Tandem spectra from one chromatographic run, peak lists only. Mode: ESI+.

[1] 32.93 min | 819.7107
idx & Ion m/z & Abund \\
1 & 86.017 & 0.042 \\
2 & 184.074 & 1.000 \\
3 & 185.042 & 0.252 \\
4 & 186.168 & 0.204 \\
5 & 187.098 & 0.054 \\
6 & 760.585 & 0.187 \\

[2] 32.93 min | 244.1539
idx & Ion m/z & Abund \\
1 & 54.988 & 0.799 \\
2 & 56.904 & 0.034 \\
3 & 73.043 & 0.236 \\
4 & 83.060 & 1.000 \\
5 & 114.152 & 0.030 \\
6 & 116.917 & 0.035 \\
7 & 121.002 & 0.031 \\
8 & 157.864 & 0.044 \\
9 & 159.924 & 0.197 \\
10 & 170.048 & 0.042 \\
11 & 187.991 & 0.063 \\
12 & 198.040 & 0.032 \\
13 & 215.758 & 0.038 \\
14 & 216.161 & 0.092 \\
15 & 226.061 & 0.032 \\

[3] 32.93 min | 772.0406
idx & Ion m/z & Abund \\
1 & 72.973 & 0.109 \\
2 & 91.001 & 0.065 \\
3 & 149.025 & 0.378 \\
4 & 166.984 & 0.350 \\
5 & 184.081 & 0.140 \\
6 & 221.105 & 0.810 \\
7 & 222.992 & 0.045 \\
8 & 225.018 & 0.846 \\
9 & 226.956 & 0.066 \\
10 & 239.150 & 1.000 \\
11 & 281.039 & 0.112 \\
12 & 295.106 & 0.539 \\
13 & 299.036 & 0.714 \\
14 & 312.971 & 0.078 \\
15 & 313.312 & 0.061 \\
16 & 354.973 & 0.131 \\
17 & 355.383 & 0.049 \\
18 & 369.114 & 0.480 \\
19 & 422.745 & 0.048 \\
20 & 428.993 & 0.032 \\
21 & 506.794 & 0.049 \\
22 & 507.109 & 0.047 \\
23 & 538.849 & 0.045 \\
24 & 712.073 & 0.039 \\

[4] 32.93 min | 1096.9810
idx & Ion m/z & Abund \\
1 & 449.321 & 0.259 \\
2 & 670.686 & 1.000 \\
3 & 671.310 & 0.036 \\

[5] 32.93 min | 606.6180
idx & Ion m/z & Abund \\
1 & 266.274 & 0.215 \\
2 & 267.274 & 0.244 \\
3 & 284.275 & 0.049 \\
4 & 285.158 & 0.048 \\
5 & 301.267 & 0.034 \\
6 & 341.407 & 0.096 \\
7 & 383.223 & 0.076 \\
8 & 439.220 & 0.280 \\
9 & 495.313 & 1.000 \\
10 & 551.377 & 0.422 \\
11 & 565.924 & 0.032 \\
12 & 572.506 & 0.042 \\
13 & 589.643 & 0.296 \\

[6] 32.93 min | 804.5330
idx & Ion m/z & Abund \\
1 & 86.081 & 0.144 \\
2 & 142.053 & 0.034 \\
3 & 146.880 & 0.205 \\
4 & 184.003 & 0.456 \\
5 & 185.049 & 0.099 \\
6 & 186.166 & 0.033 \\
7 & 313.363 & 0.053 \\
8 & 495.317 & 0.109 \\
9 & 551.372 & 0.163 \\
10 & 599.545 & 0.120 \\
11 & 607.454 & 0.112 \\
12 & 621.524 & 1.000 \\
13 & 622.040 & 0.047 \\
14 & 663.522 & 0.048 \\
15 & 680.658 & 0.031 \\
16 & 745.567 & 0.349 \\

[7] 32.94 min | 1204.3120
idx & Ion m/z & Abund \\
1 & 225.073 & 0.232 \\
2 & 298.793 & 0.330 \\
3 & 354.888 & 0.234 \\
4 & 355.217 & 1.000 \\
5 & 356.778 & 0.680 \\
6 & 358.972 & 0.728 \\
7 & 384.970 & 0.224 \\
8 & 426.718 & 0.253 \\
9 & 429.146 & 0.231 \\
10 & 577.299 & 0.270 \\
11 & 582.792 & 0.265 \\
12 & 597.918 & 0.245 \\
13 & 599.935 & 0.441 \\
14 & 672.981 & 0.279 \\
15 & 688.494 & 0.249 \\
16 & 693.994 & 0.317 \\
17 & 697.210 & 0.245 \\
18 & 748.172 & 0.272 \\
19 & 770.280 & 0.279 \\
20 & 786.546 & 0.482 \\
21 & 866.416 & 0.369 \\
22 & 892.484 & 0.410 \\
23 & 930.545 & 0.288 \\
24 & 976.359 & 0.289 \\
25 & 976.719 & 0.431 \\
26 & 988.312 & 0.390 \\
27 & 1006.423 & 0.451 \\
28 & 1018.523 & 0.443 \\

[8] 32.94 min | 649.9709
idx & Ion m/z & Abund \\
1 & 252.285 & 0.130 \\
2 & 253.270 & 0.091 \\
3 & 265.287 & 1.000 \\
4 & 282.291 & 0.189 \\
5 & 283.298 & 0.157 \\
6 & 601.655 & 0.039 \\
7 & 613.703 & 0.110 \\
8 & 631.661 & 0.262 \\

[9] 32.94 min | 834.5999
idx & Ion m/z & Abund \\
1 & 86.091 & 0.056 \\
2 & 147.005 & 0.032 \\
3 & 184.056 & 1.000 \\
4 & 651.675 & 0.113 \\
5 & 775.605 & 0.067 \\

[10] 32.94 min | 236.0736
idx & Ion m/z & Abund \\
1 & 55.980 & 0.138 \\
2 & 56.939 & 0.289 \\
3 & 57.932 & 0.117 \\
4 & 58.965 & 0.034 \\
5 & 77.010 & 0.078 \\
6 & 95.042 & 0.431 \\
7 & 104.066 & 0.116 \\
8 & 105.044 & 0.085 \\
9 & 133.117 & 0.045 \\
10 & 135.005 & 0.042 \\
11 & 140.949 & 0.439 \\
12 & 158.997 & 0.071 \\
13 & 179.098 & 0.143 \\
14 & 180.018 & 0.299 \\
15 & 218.980 & 1.000 \\
16 & 236.071 & 0.940 \\

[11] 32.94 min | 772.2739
idx & Ion m/z & Abund \\
1 & 146.967 & 0.364 \\
2 & 148.997 & 0.078 \\
3 & 184.072 & 0.654 \\
4 & 185.052 & 0.110 \\
5 & 221.130 & 0.104 \\
6 & 222.135 & 0.076 \\
7 & 223.055 & 0.070 \\
8 & 225.002 & 0.146 \\
9 & 225.935 & 0.058 \\
10 & 226.994 & 0.097 \\
11 & 239.110 & 0.165 \\
12 & 240.028 & 0.079 \\
13 & 241.129 & 0.058 \\
14 & 295.141 & 0.076 \\
15 & 296.082 & 0.070 \\
16 & 299.071 & 0.080 \\
17 & 301.039 & 0.077 \\
18 & 314.311 & 0.609 \\
19 & 315.348 & 1.000 \\
20 & 425.771 & 0.111 \\
21 & 467.854 & 0.089 \\
22 & 509.975 & 0.164 \\
23 & 541.929 & 0.094 \\
24 & 570.514 & 0.220 \\
25 & 577.949 & 0.082 \\
26 & 592.545 & 0.657 \\
27 & 714.923 & 0.098 \\
28 & 716.611 & 0.480 \\

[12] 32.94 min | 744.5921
idx & Ion m/z & Abund \\
1 & 183.995 & 1.000 \\
2 & 185.021 & 0.118 \\
3 & 604.669 & 0.076 \\
4 & 621.265 & 0.050 \\
5 & 621.614 & 0.051 \\

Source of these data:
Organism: Homo sapiens
Acquired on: Orbitrap Eclipse
Method: MS/MS in quadrupole linear ion trap
Material: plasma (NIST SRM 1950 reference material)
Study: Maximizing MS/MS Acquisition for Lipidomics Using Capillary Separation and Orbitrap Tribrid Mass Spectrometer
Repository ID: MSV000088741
